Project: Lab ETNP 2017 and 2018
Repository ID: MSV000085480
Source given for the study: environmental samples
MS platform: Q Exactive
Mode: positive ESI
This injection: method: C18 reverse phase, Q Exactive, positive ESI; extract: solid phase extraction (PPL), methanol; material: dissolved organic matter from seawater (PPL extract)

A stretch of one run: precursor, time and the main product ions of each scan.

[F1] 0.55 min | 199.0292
above 50% of base peak:
125.0022
15-50%:
97.0074; 106.9917; 158.0025; 176.0130
below 15%:
78.9970

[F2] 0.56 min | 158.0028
above 50% of base peak:
106.9918; 125.0023
15-50%:
78.9971; 97.0075

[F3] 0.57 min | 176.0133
above 50% of base peak:
125.0021
15-50%:
97.0073; 106.9916; 158.0024
below 15%:
78.9969; 176.0129

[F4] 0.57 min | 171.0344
above 50% of base peak:
97.0075; 130.0076; 148.0180
15-50%:
120.0235; 130.0164
below 15%:
78.9971; 102.0216

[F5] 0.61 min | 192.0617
above 50% of base peak:
128.0192
15-50%:
146.0298
below 15%:
100.0243; 105.0032; 110.0086; 118.0349; 151.0352

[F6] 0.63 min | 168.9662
above 50% of base peak:
128.0192
15-50%:
100.0243; 146.0298
below 15%:
105.0033; 110.0086; 118.0349

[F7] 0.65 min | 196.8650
above 50% of base peak:
80.9480
15-50%:
90.9766; 128.0192
below 15%:
146.0298

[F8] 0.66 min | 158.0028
above 50% of base peak:
125.0025
15-50%:
97.0076; 106.9920
below 15%:
78.9972

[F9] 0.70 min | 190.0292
above 50% of base peak:
125.0025
15-50%:
97.0076; 106.9919; 111.0232; 139.0181; 158.0029; 176.0134
below 15%:
121.0075; 132.1019; 149.0025; 167.0131

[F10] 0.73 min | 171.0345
above 50% of base peak:
97.0076; 148.0185
15-50%:
120.0236; 130.0080
below 15%:
78.9972

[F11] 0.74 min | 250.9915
above 50% of base peak:
130.0080; 148.0185
below 15%:
97.0076; 120.0236; 209.9643; 222.9611; 227.9752

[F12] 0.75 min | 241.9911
above 50% of base peak:
130.0080; 148.0185
15-50%:
111.0233; 121.0076; 139.0182
below 15%:
97.0077; 120.0236; 162.0342; 227.9753
